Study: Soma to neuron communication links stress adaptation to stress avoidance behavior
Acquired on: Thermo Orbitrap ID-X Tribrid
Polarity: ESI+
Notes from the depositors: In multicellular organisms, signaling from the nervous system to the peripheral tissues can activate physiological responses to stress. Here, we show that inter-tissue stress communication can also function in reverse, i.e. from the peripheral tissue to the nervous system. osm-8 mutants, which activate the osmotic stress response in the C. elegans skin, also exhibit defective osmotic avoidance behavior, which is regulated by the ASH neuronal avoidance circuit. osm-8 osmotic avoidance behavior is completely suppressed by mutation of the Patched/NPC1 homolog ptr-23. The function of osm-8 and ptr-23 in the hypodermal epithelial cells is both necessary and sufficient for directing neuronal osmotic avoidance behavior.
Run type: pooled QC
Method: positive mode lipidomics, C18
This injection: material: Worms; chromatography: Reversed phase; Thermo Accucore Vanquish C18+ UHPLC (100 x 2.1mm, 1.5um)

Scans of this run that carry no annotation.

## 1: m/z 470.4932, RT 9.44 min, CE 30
strong (>30%): 88.9395 93.0059 124.2391 124.5704 197.8739

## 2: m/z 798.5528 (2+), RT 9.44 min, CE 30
strong (>30%): 184.0730
medium (5-30%): 160.1882 211.5407 431.8413 731.4508 769.4830

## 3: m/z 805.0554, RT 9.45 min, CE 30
strong (>30%): 184.0731
weak (<5%): 86.0962 124.9996 146.9812 621.4753

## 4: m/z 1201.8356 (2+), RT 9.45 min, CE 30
strong (>30%): 184.0734
medium (5-30%): 352.4781 645.4846 828.5466 1419.1401 2022.2811

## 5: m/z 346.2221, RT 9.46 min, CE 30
strong (>30%): 64.3232 75.9541 86.1031 104.3923 114.4375 177.4975 194.9010 339.4502

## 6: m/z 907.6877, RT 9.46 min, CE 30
strong (>30%): 178.1878 184.0734 191.9435 757.3547
medium (5-30%): 143.0045

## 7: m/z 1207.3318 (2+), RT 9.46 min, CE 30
strong (>30%): 184.0727
medium (5-30%): 166.9706 524.3116 549.1257 619.4738 645.4890 802.5427 828.5520 829.5513 1039.6785 1861.8027

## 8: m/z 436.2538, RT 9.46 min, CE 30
strong (>30%): 105.6651 151.6996 297.4486

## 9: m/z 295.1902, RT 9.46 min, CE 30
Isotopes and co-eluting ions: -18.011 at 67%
strong (>30%): 50.5199 62.5392 63.4529 72.3971 92.8152 149.7742

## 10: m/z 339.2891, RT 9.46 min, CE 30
strong (>30%): 60.9011 73.8314 79.9153 96.8012 96.9053 162.2334

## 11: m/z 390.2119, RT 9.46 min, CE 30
strong (>30%): 149.0232
medium (5-30%): 51.2758 71.3180 121.8893 166.1185

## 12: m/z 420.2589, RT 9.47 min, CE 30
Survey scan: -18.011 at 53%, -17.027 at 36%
strong (>30%): 51.8536 79.6362 94.3830 120.0097 121.3049 264.1763

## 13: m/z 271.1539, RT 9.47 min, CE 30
strong (>30%): 65.5928

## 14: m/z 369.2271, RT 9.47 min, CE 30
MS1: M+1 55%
strong (>30%): 117.7798 171.4615 212.8737 252.4617

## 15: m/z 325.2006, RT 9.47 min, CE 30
strong (>30%): 51.8445 58.7032 64.8406 137.2049 147.6058 268.5049

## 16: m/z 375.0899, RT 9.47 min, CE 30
strong (>30%): 50.2310 75.4451 115.9072

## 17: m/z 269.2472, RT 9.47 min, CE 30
strong (>30%): 60.6527 67.7114 70.8839 81.1499 187.2057 252.0919

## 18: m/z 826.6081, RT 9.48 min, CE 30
strong (>30%): 184.0728 524.3123
medium (5-30%): 97.0501 194.9884 368.7561 409.6756 504.3448 505.3458 542.0170

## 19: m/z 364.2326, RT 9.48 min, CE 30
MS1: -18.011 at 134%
strong (>30%): 58.0516 68.1705 94.2507 103.7414 113.9375 124.1922 142.9527

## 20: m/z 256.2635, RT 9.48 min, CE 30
strong (>30%): 256.2630
medium (5-30%): 55.8136 60.7363 85.4651 89.8253 164.2555

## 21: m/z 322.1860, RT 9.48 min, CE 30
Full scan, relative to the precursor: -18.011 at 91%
strong (>30%): 96.8597 132.5079 265.7694

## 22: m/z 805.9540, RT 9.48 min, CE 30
strong (>30%): 184.0733
weak (<5%): 86.0963

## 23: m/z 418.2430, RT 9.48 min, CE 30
strong (>30%): 65.9010 106.4582 125.5557 184.7518 256.5815 275.9255

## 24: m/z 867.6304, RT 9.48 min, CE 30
strong (>30%): 156.6145 184.0726 226.4047 227.3400 461.5438 686.7545

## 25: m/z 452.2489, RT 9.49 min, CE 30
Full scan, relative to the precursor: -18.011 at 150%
strong (>30%): 59.5698 89.4002 200.0843 255.1303 288.4193

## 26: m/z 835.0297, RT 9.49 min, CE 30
strong (>30%): 184.0732
medium (5-30%): 185.0764 186.0777 504.3469 524.3136
weak (<5%): 89.8630 661.9764 812.2309

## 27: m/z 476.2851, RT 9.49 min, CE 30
strong (>30%): 50.7539 111.1966 126.9301 135.0033 147.5328 152.5490 187.2983 254.6222 317.5374 407.5359 432.9285

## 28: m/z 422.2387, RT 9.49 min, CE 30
strong (>30%): 63.8840 209.2671 283.9206 341.1791

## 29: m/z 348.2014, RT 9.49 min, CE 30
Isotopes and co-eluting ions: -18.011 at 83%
strong (>30%): 52.8954 94.0104 137.9532 320.8736

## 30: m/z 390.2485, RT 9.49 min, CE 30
strong (>30%): 149.0229
medium (5-30%): 93.6735 190.5931
